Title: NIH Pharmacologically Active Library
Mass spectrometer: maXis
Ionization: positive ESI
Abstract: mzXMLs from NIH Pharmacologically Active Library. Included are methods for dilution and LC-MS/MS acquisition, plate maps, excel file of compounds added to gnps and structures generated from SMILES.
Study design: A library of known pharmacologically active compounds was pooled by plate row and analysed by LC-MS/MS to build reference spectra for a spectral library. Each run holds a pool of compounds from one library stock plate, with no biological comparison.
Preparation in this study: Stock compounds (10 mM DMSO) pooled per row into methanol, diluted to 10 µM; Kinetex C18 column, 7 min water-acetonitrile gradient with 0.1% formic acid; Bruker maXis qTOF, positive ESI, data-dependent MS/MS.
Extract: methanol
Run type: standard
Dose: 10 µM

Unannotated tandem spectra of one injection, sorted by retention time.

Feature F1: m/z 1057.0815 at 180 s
Ion m/z: 107.9691,123.9372,132.1154,136.0470,136.0721,193.0890,381.2021,395.4662,439.2004,439.2296,517.3481,521.7032,541.9019,552.8024,554.1509,576.6053,581.8505,678.6738,704.8621,744.0017,747.1592,797.4862,802.5302,832.5708,838.3466,843.0729,883.3839,911.5978,921.9993,943.9799,944.9883,945.0400,945.0829,945.9581,947.0112,968.0741
norm. int.: 39,21,35,32,33,11,22,12,19,19,25,13,23,21,18,29,40,37,20,23,25,36,23,21,43,25,19,23,24,100,64,16,13,25,26,25

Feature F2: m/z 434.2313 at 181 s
Ion m/z: 67.9760,78.0113,89.0976,95.0865,102.0881,123.1196,126.0914,143.0364,145.0504,167.0731,168.0831,168.1373,184.1648,192.1774,196.2241,198.0833,199.1006,210.0929,210.1693,216.0996,224.0744,224.1251,225.0775,227.0936,228.1235,229.1799,234.1875,236.0644,239.1027,241.1057,257.1284,268.1005,284.1859,285.0938,334.7324,357.1967
norm. int.: 14,15,14,17,33,23,22,18,18,14,17,14,16,18,15,28,16,25,18,20,15,17,24,17,16,16,21,15,15,15,100,17,15,19,18,22

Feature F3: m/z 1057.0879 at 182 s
Ion m/z: 133.0390,136.0751,136.1126,140.0316,154.0819,192.9397,223.0893,276.8488,279.2183,279.2416,403.9297,432.1674,490.8384,554.7463,587.6647,605.7892,624.7163,636.0848,637.8680,642.5817,645.8299,655.0326,673.0393,723.5422,752.9919,773.8666,791.3046,828.7220,860.6044,921.1477,943.9990,944.0984,944.9749,946.7850,975.9302,1023.6228
norm. int.: 25,100,8,21,7,19,17,27,22,11,11,15,15,16,14,19,8,12,18,14,8,29,15,21,15,12,13,13,15,7,78,26,21,8,20,22

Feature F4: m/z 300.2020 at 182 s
Ion m/z: 99.0442,101.0241,102.0940,115.0439,116.0395,116.1070,117.1054,121.0932,123.1158,126.0556,143.0946,144.0678,145.0486,156.0945,159.0655,169.0935,184.1810,200.1467,202.1046,202.1480,203.0886,203.1112,209.1318,216.1216,217.1281,222.9526,225.1094,227.1506,228.1355,242.1487,245.1478,245.1658,274.9380
norm. int.: 26,17,16,19,14,21,15,15,13,14,100,16,32,14,40,13,33,20,44,15,13,14,16,44,15,13,15,14,15,19,19,22,18

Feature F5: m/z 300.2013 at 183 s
Ion m/z: 95.0846,98.0555,98.9860,99.0422,101.0231,102.0928,106.0011,115.0426,116.1084,122.1050,123.1161,129.1130,142.1309,143.0954,145.0474,146.0531,159.0637,169.1013,182.9944,202.1077,203.1057,205.9749,216.1246,217.1160,227.1335,228.1313,245.1373,282.1092,295.1912
norm. int.: 14,17,15,34,24,41,13,21,42,22,31,17,21,100,53,26,21,11,15,40,15,15,18,11,19,25,13,21,10

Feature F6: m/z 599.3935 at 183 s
Ion m/z: 102.1334,110.0994,116.1070,123.1135,142.1285,145.0525,159.0677,166.1599,184.1658,195.0632,203.0347,209.1203,213.1052,216.1205,217.1190,227.1368,245.1654,258.9538,266.9999,277.1006,285.1839,288.9734,298.1997,298.2287,299.2022,302.1841,308.1433,324.2091,355.7875,367.1772,473.7531,485.2807,499.2878,556.2897,566.0351,599.3853
norm. int.: 34,39,66,47,33,29,30,32,28,38,45,47,41,32,28,28,31,42,25,24,44,28,100,38,27,43,43,34,29,34,34,38,43,39,31,53

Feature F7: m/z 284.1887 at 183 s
Ion m/z: 59.9354,87.9739,99.0434,100.0263,100.0482,102.0873,110.0994,122.8848,123.1144,126.0534,128.1063,133.0663,140.0152,143.0948,144.0689,145.0513,145.0764,146.0538,163.9646,171.0948,196.8631,198.0377,202.1066,203.1126,203.2106,204.1110,223.0150,227.1206,245.1498,268.1459,277.1768
norm. int.: 16,13,11,13,11,17,4,10,31,21,15,13,7,37,13,100,9,8,23,14,13,16,69,14,13,20,16,14,37,18,8

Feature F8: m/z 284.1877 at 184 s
Ion m/z: 48.9121,60.0695,95.0873,99.0454,100.0044,101.0221,102.0919,105.8864,123.1178,126.0556,134.8680,140.1400,143.0935,144.0666,145.0505,163.0342,166.0816,167.0788,170.0421,177.0158,179.1859,184.1027,188.8589,191.8906,192.0230,202.1068,203.1205,207.0245,207.8759,214.0739,227.1476,228.1446,253.1512,282.1694
norm. int.: 23,11,24,51,21,26,42,34,55,26,21,25,27,20,80,21,20,23,22,24,18,23,18,29,10,100,29,17,11,22,21,26,16,12

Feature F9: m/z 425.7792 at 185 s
Ion m/z: 83.0547,123.0812,123.1162,124.1123,128.9886,143.0935,145.0465,147.0513,150.8845,150.9310,162.0767,170.1044,181.0476,184.1362,197.1340,198.0153,201.9019,202.1072,218.1231,228.1218,243.1253,245.1529,284.1839,285.1856,289.0884,297.6877,298.1943,302.1952,308.8739,311.2023,324.2084,325.2025,327.2120,328.2289,359.0687,369.4079
norm. int.: 15,11,43,14,13,10,14,14,16,12,11,16,15,15,21,11,10,100,13,11,12,12,15,44,9,14,11,12,11,10,10,9,11,13,10,13

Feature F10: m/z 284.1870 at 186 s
Ion m/z: 99.0448,100.0502,101.0269,102.0908,115.0703,121.0997,121.9906,122.8539,123.1164,124.1278,126.0556,127.0374,143.0925,144.0737,145.0507,146.0561,147.0633,156.1094,162.0782,163.0407,168.1398,170.0862,183.0994,184.1755,200.9556,202.1072,203.1111,206.9987,209.1231,213.8060,227.1387,228.1136,228.1351,236.9980,245.1570,284.1855
norm. int.: 24,13,15,33,10,15,19,10,37,22,13,14,32,15,64,11,11,21,16,15,13,14,12,13,15,100,27,11,15,10,9,18,13,14,15,15

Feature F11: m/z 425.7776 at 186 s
Ion m/z: 49.0500,55.0232,99.9945,102.0931,126.0537,143.0935,145.0237,145.0504,151.1804,154.1545,156.0995,162.0815,162.9873,163.0356,184.1334,197.1368,202.1042,225.1721,227.1385,251.0086,256.0410,264.7573,282.8417,282.9488,284.1872,285.1777,286.2797,295.1911,297.1023,297.6961,313.8890,324.1947,328.2352,365.4249,367.2534,384.7271
norm. int.: 19,19,24,46,20,54,24,81,22,25,27,27,25,25,73,19,100,21,20,23,21,20,27,23,24,70,27,23,22,29,20,23,24,22,20,22

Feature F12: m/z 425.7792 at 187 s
Ion m/z: 81.0767,102.0891,110.0930,112.0079,123.1189,143.0919,145.0530,166.1621,183.8974,184.1315,185.1735,187.1477,200.9273,202.0546,202.1059,203.1116,208.9044,227.1313,228.1384,229.1255,246.1416,246.9979,284.1778,284.2056,284.6840,285.1840,285.6872,297.6857,298.6858,304.7009,323.1740,324.0154,367.2419,367.2702,388.7073,406.3371
norm. int.: 21,28,22,22,27,48,35,45,18,56,21,23,19,21,100,34,20,32,25,32,22,20,21,24,82,68,22,22,24,26,20,21,20,30,24,20

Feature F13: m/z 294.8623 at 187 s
Ion m/z: 80.9227,82.9694,85.0398,92.8792,99.0455,101.0180,102.0207,102.0870,115.0382,123.1165,124.1078,126.0564,143.0941,144.0784,145.0474,146.0489,147.0705,157.0932,159.0628,162.0738,163.0788,169.1089,183.1074,184.1268,184.1674,202.1087,203.1123,203.1233,204.1100,216.1226,218.9232,221.0368,227.1438,245.1448,253.1700,284.1866
norm. int.: 15,16,16,17,51,39,15,17,18,17,14,20,56,21,100,22,22,19,29,20,18,22,22,21,19,54,17,23,13,45,16,16,28,17,13,15

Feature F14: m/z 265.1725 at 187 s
Ion m/z: 81.8744,101.0280,102.0919,116.1059,117.9317,118.0614,120.0528,120.9749,122.0568,122.8935,123.1126,145.0500,159.1052,161.1073,167.1502,171.1077,178.0738,179.0872,181.1011,184.9136,198.1860,198.9236,202.1024,203.0800,206.0960,208.1083,209.1173,209.1518,222.1229,223.1189,235.1417,235.9634,263.1491,265.1686
norm. int.: 39,47,35,44,38,36,32,30,42,41,59,38,17,29,32,28,31,27,37,32,35,32,31,26,50,39,33,7,26,32,32,29,100,26

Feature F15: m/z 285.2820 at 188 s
Ion m/z: 55.9886,75.9177,80.0157,89.0712,95.0787,99.0449,101.0200,102.0886,103.0971,115.0660,123.1165,125.0341,126.0556,127.0384,134.0740,140.1350,140.9162,144.0617,145.0491,146.0527,147.0657,156.1039,162.0789,169.0882,169.1089,170.0783,184.1025,202.1068,203.1112,220.0201,228.1212,230.0242,245.1466,273.1849
norm. int.: 12,17,19,8,14,30,16,38,22,20,49,10,18,22,18,16,4,21,100,15,18,23,19,6,22,20,12,53,16,11,21,11,13,19

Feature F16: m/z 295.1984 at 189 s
Ion m/z: 61.0499,71.0138,95.0859,99.0473,100.9121,101.9685,102.0909,115.0396,120.0550,121.0910,123.1164,124.1179,128.1076,143.0936,144.0593,145.0484,146.0513,156.0973,157.0857,159.0639,171.0297,177.7951,180.8468,184.1670,202.1088,203.1152,204.1081,209.1116,216.1222,226.9496,227.1325,234.9464,236.9918
norm. int.: 26,17,37,16,16,17,89,31,23,22,94,39,34,41,16,100,20,20,25,54,22,16,21,32,67,19,16,19,38,18,16,17,17

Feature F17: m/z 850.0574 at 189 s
Ion m/z: 145.0476,156.9536,166.1584,175.9909,202.1126,219.0912,236.9581,266.1743,269.0297,284.1956,324.2018,327.2263,339.1089,359.4382,359.9440,369.7751,449.9475,462.0002,472.9432,485.2728,513.9179,554.4087,562.7676,584.7346,598.5461,610.4124,619.0084,639.0145,658.9810,675.9854,678.8604,690.5104,722.4503,770.4595,808.0024,809.0113
norm. int.: 23,18,25,25,19,24,25,20,28,22,22,20,22,31,23,28,22,21,19,21,23,18,29,18,25,17,22,18,19,19,22,20,31,19,100,48

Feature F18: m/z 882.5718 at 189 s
Ion m/z: 101.0101,102.0934,103.0910,115.9130,159.0626,202.1071,216.1180,217.1306,242.1393,291.1766,298.1918,299.2090,303.2020,367.2381,375.8622,385.2621,386.2722,407.9919,416.2301,443.8300,492.4402,499.3218,506.7466,556.7402,567.9827,568.3765,581.3801,608.8398,667.7209,690.4843,694.4542,710.5009,734.5748,740.5963,782.4775,843.9573
norm. int.: 32,84,35,39,72,34,36,38,30,25,100,32,42,32,26,64,27,30,32,29,44,39,25,25,32,69,27,53,47,34,37,27,33,32,39,27

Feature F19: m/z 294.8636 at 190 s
Ion m/z: 48.9107,51.9751,86.9669,99.0423,102.0904,110.0994,115.0404,117.1205,121.1048,122.0500,123.1156,124.1258,126.0489,128.1040,140.1400,143.0902,143.9495,144.0594,144.0952,145.0474,159.0641,174.1202,176.0902,188.9272,197.8724,202.1073,216.1230,228.1265,245.1540
norm. int.: 28,19,27,44,87,17,64,22,25,18,77,23,26,25,19,42,22,25,24,100,86,22,17,24,23,78,20,44,36

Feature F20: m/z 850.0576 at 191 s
Ion m/z: 101.9886,143.1649,175.9951,242.0744,245.9357,329.9683,431.9522,434.8111,451.9731,452.9332,473.9394,482.9717,492.2636,496.8624,513.1333,531.8627,543.9380,545.7266,563.0369,563.9677,567.3996,616.7823,627.9939,635.9694,653.3781,662.7571,675.9802,676.0270,695.9553,698.1202,789.9944,802.7165,807.8845,807.9980,809.0007,810.0016
norm. int.: 18,25,24,21,22,19,15,16,24,17,15,20,20,21,16,17,16,17,18,16,21,21,21,16,15,14,15,20,24,21,19,14,21,100,26,16

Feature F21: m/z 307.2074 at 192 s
Ion m/z: 95.0865,99.0442,101.0275,102.0920,109.1075,115.0391,116.0395,116.0652,116.1064,116.9740,117.1079,121.1041,123.1154,124.1199,140.1352,142.1205,145.0501,146.1176,150.0958,151.0336,158.0601,159.0644,160.0667,166.1507,172.1220,184.0999,184.1704,184.9028,190.1987,198.1833,202.1073,203.1081,215.2635,216.1205,242.1381
norm. int.: 15,36,12,31,9,13,9,11,100,9,10,18,62,9,10,19,51,11,10,10,9,37,9,9,11,9,10,9,9,10,65,16,9,31,13

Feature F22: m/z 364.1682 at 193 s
Ion m/z: 50.0658,62.0948,145.0452,162.8882,174.9300,193.1360,195.8227,221.0753,221.0957,232.0723,233.0922,234.0753,244.9191,248.0938,249.1013,251.0716,251.2767,275.0732,276.0743,277.0984,278.1049,280.0814,280.8836,291.1119,292.1067,293.0964,302.0859,314.2346,317.0564,317.1083,319.1490,323.2170,324.9907,344.2262,346.1423,364.1648
norm. int.: 12,15,14,17,20,15,13,13,12,17,15,23,13,22,42,13,15,15,13,38,31,31,14,14,70,30,23,14,13,20,14,13,14,14,35,100

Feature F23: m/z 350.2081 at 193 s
Ion m/z: 55.9603,99.0473,102.0920,110.0952,115.0682,123.1161,126.0645,140.1429,143.0940,145.0513,147.0054,158.0876,159.0325,159.0640,162.9009,169.1064,174.1122,176.0901,202.1056,208.1112,210.1057,216.1249,217.1245,222.1093,227.1432,235.1173,238.0592,239.0922,245.1505,250.1516,284.1873,285.1829,292.0875,294.9176,300.2013,327.2442
norm. int.: 22,14,38,17,24,50,24,26,91,41,23,14,18,33,26,30,18,24,100,19,20,49,17,23,16,24,23,44,19,23,19,35,16,15,15,13

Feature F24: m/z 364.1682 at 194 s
Ion m/z: 193.0841,206.0846,219.0906,220.0653,220.1005,233.0699,234.0784,235.0873,236.0917,247.0856,248.0948,249.1022,250.1068,252.0917,262.0662,262.1072,264.0841,275.1047,277.0945,278.0950,280.0854,281.0897,288.0766,289.0925,291.1178,292.1084,293.1044,294.1164,302.0924,303.1049,304.1062,305.1283,317.1203,346.1518,347.1645,364.1635
norm. int.: 4,6,9,4,5,5,18,6,5,17,11,60,7,6,5,5,3,4,38,8,27,5,4,5,6,97,15,7,6,5,5,7,4,14,7,100

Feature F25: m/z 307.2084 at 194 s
Ion m/z: 57.9611,84.1009,98.9286,99.0434,102.0952,115.0319,115.0532,116.1072,117.1118,121.0034,121.0406,123.1164,124.1145,130.8875,137.9784,144.1071,145.0505,149.0419,159.0650,160.9357,164.9318,177.1270,191.9375,202.1100,203.1169,213.1284,213.7594,214.0651,216.1199,216.9400,227.8921,228.1175,236.0950,243.1284,246.1292,247.1451
norm. int.: 23,30,18,21,24,23,4,73,27,24,4,68,31,28,25,17,100,7,22,9,23,25,19,91,18,9,8,25,22,19,17,27,14,25,12,29

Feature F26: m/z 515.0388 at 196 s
Ion m/z: 61.0173,80.9980,89.0131,118.9716,127.9329,129.0158,138.9480,151.0461,173.0263,174.0336,184.1297,196.9525,214.9834,221.0281,222.1243,224.9901,235.0412,241.0475,266.1843,267.8527,269.0119,270.0185,270.1704,271.0120,272.0123,278.8826,284.2763,287.8817,299.0026,310.0189,332.2210,334.7289,340.9919,375.7545,436.8223,438.0503
norm. int.: 11,6,16,16,10,15,18,12,14,17,10,11,14,11,10,8,13,7,15,19,100,15,6,25,17,9,8,12,14,14,12,14,12,16,8,8

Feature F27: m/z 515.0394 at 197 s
Ion m/z: 75.9091,76.9811,77.9480,95.0070,118.9802,131.9508,149.0030,150.8723,151.0408,152.9623,165.1595,173.0228,180.9700,190.0259,196.9593,228.9630,267.1625,268.8242,268.9025,269.0122,269.8335,270.0145,270.0558,270.1684,271.0123,271.2194,274.7598,282.0691,284.1789,313.2054,331.2060,345.8086,380.2042,386.2863,413.9028,486.2984
norm. int.: 9,8,10,11,17,7,12,9,16,8,7,22,7,3,8,3,4,8,9,100,4,10,3,6,21,7,4,5,6,6,6,8,7,6,4,5

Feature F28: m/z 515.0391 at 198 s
Ion m/z: 114.0946,123.1188,151.0435,152.0431,154.2005,173.0227,173.0451,202.0915,214.9104,231.9209,240.9238,268.9711,269.0117,270.0166,271.0019,271.1494,271.7298,272.0022,285.1763,302.2049,332.2609,332.8852,341.2271,344.0565,349.9589,415.1550,425.9218,433.2729,480.9891,512.8403
norm. int.: 31,18,16,23,8,27,10,20,28,28,19,27,100,21,19,22,12,21,19,20,22,19,22,16,12,24,21,26,15,16

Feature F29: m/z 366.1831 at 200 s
Ion m/z: 68.9328,183.0861,189.0697,197.8838,217.0721,218.0815,222.1184,232.0665,232.0968,232.7492,236.0707,245.0658,246.1232,248.0852,250.1072,261.0939,261.1524,264.1005,268.1004,275.1461,276.0812,277.1120,282.0949,292.1121,294.1298,300.1119,330.1710,334.1539,336.1638,338.2045,348.1698,349.1751,350.1866,351.1925,364.1679,366.1782
norm. int.: 12,13,12,12,14,13,11,12,11,12,14,14,13,11,18,22,12,18,15,15,14,13,18,34,19,11,13,61,13,13,28,55,30,11,26,100

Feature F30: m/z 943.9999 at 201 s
Ion m/z: 116.1060,135.0090,189.0422,200.9754,269.0396,288.9158,292.9147,319.9336,330.8655,356.0352,358.1000,363.1685,365.1815,385.1175,399.6689,423.0840,451.4899,451.9975,483.0121,498.9897,507.5086,515.8148,551.1706,642.7532,682.7346,689.2454,703.9273,728.8412,752.7297,802.9645,807.5563,812.8192,849.0012,922.0237,940.9331,943.9916
norm. int.: 36,31,41,48,51,37,37,43,48,36,52,49,38,34,30,30,46,49,30,49,44,41,38,57,39,62,34,32,47,57,33,57,43,31,37,100

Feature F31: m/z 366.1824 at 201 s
Ion m/z: 164.9242,169.0133,194.0859,206.1005,207.8673,215.0563,220.1033,221.1138,223.0507,229.0714,233.1150,234.0809,234.1235,237.1052,248.0940,251.1227,254.1052,267.1169,277.0905,277.1175,277.1667,278.0820,279.1252,280.0803,293.0919,295.1159,316.1711,321.1700,327.2551,334.1564,335.1529,348.1664,351.1661,363.6655,364.1641,366.1796
norm. int.: 24,27,35,25,25,29,23,25,34,27,21,19,26,24,24,24,20,24,29,20,20,21,22,26,19,24,29,24,28,100,20,39,28,30,24,81

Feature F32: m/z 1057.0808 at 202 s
Ion m/z: 136.0741,137.0681,394.1770,440.8914,456.8087,498.7808,539.1396,550.1011,557.8398,621.7648,667.0475,669.4399,677.9741,682.5682,716.7164,732.8444,774.6473,792.6768,816.9895,822.7454,845.0391,864.3685,899.7625,900.7358,943.9930,945.0020,945.0647,945.1504,950.2481,958.0005,995.9280,1004.9301
norm. int.: 43,20,21,22,25,19,26,29,16,16,27,13,16,4,13,5,19,16,24,18,20,11,23,14,100,23,16,26,17,16,13,19

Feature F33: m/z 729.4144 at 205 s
Ion m/z: 205.0276,214.8871,233.1075,245.0439,251.8734,251.9082,283.1197,294.1765,315.1422,329.0796,333.1563,334.1599,334.3466,335.1623,336.0483,336.3183,354.2051,358.1980,371.8026,376.1393,376.1979,377.2026,378.2054,379.2657,464.8798,472.7660,540.7584,565.9120,591.1921,650.4207
norm. int.: 3,4,4,5,4,4,5,4,3,4,39,12,4,3,4,3,4,3,3,4,100,43,6,4,5,4,3,4,3,5

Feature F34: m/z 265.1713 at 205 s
Ion m/z: 65.9451,75.9802,103.0911,103.1113,115.0490,117.0559,120.9815,127.8632,130.0623,131.0766,134.0925,138.9879,144.0777,146.0986,147.0923,157.0728,165.0648,178.0793,181.0985,189.7846,192.0883,193.0841,193.1195,194.0973,198.9294,204.0797,206.0920,207.1162,208.1119,209.1149,222.1273,234.1236,248.1412,251.1569,260.0343,263.1491
norm. int.: 28,27,21,23,31,20,28,37,19,23,33,22,53,29,23,26,23,24,25,23,64,81,28,30,20,22,25,33,100,23,25,31,20,23,25,29

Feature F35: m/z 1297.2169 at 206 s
Ion m/z: 111.0475,231.1063,233.1197,259.8000,265.1721,298.8718,333.1583,358.1867,373.6701,376.1094,376.1981,376.7543,377.1980,378.2170,378.8937,379.2114,379.6534,390.9160,497.0888,507.0605,532.9006,669.9861,700.6205,700.7681,717.1642,738.9186,758.4087,816.9556,825.6540,846.6833,870.6472,921.9998,938.0662,1096.4745,1132.5596,1202.6349
norm. int.: 13,10,11,8,10,9,27,11,7,5,100,8,31,19,6,8,11,5,8,9,5,7,5,8,5,12,5,9,10,6,6,7,13,9,7,7

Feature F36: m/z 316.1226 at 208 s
Ion m/z: 62.0070,99.0415,107.0879,132.8371,145.0525,154.0177,166.1611,170.9804,175.0775,176.9338,179.9353,179.9567,193.0919,198.0910,202.0999,208.9333,209.0455,209.1089,210.0857,223.0924,227.0157,231.0579,258.0642,260.0504,262.0634,274.8952,289.1900,295.9270,300.0877,316.1204
norm. int.: 5,55,49,29,38,46,61,36,39,50,64,40,41,39,46,45,34,48,41,36,22,44,62,38,100,41,46,36,45,26

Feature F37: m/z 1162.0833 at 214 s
Ion m/z: 135.0044,158.9672,159.0575,181.0417,198.9405,234.0595,238.1391,239.0768,239.1691,241.0677,241.1833,242.0694,377.6856,406.1727,501.3174,515.7920,516.9589,572.6978,677.6837,735.7241,758.6987,784.8900,858.9874,872.6033,877.4545,878.9999,899.4756,922.0536,936.7858,942.4841,943.1686,944.0038,951.1437,977.9639,1089.5383,1124.8158
norm. int.: 17,16,14,32,18,19,12,36,13,100,16,25,13,12,14,8,18,12,15,15,14,15,27,8,11,9,12,9,14,9,8,25,9,14,9,7

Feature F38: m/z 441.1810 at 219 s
Ion m/z: 98.0964,100.1100,112.1113,112.9833,151.8174,153.0214,154.1584,155.1621,163.0484,170.0006,183.9596,187.9247,200.1327,206.2406,208.8182,214.9892,227.2196,228.7794,234.0140,237.9888,238.9900,239.9855,240.9918,269.9414,270.0137,271.0190,271.8184,272.0101,273.0108,299.9394,353.1211,409.1462,410.1537,411.1351,412.1430,441.1784
norm. int.: 12,5,5,6,5,5,100,16,4,9,4,4,6,5,5,5,5,6,6,44,9,10,4,5,44,13,5,22,4,4,4,5,5,5,7,17

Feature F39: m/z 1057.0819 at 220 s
Ion m/z: 132.9886,136.0577,136.0729,137.0751,206.8928,207.0933,376.2947,438.8838,489.8600,547.7930,563.5992,578.5668,622.6587,622.8524,657.9905,666.2307,687.1364,691.8084,696.8011,718.7375,743.0632,864.7024,886.0247,924.0436,926.5986,940.1033,943.9853,944.0986,944.9799,945.0308,945.9647,946.0137,946.3198,949.1567,949.7025,1013.0164
norm. int.: 31,62,51,24,16,19,12,26,30,18,27,11,30,21,7,32,16,11,14,14,20,24,14,16,35,16,100,21,30,15,14,18,10,8,10,24

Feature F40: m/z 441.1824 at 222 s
Ion m/z: 80.9031,96.0224,98.0930,110.0284,136.9657,149.9984,154.1585,154.1833,165.1799,195.1383,196.9720,222.1065,235.8902,237.9949,239.9887,250.0542,261.1173,270.0190,271.0285,272.0125,273.0273,277.1105,291.1598,305.8905,331.1988,338.2483,340.2352,340.8926,360.2275,373.2778,409.1514,410.1376,424.2722,430.9023
norm. int.: 9,13,10,27,15,22,44,20,17,15,10,13,12,39,45,21,20,100,17,19,12,19,16,16,17,12,14,17,9,12,17,19,16,17
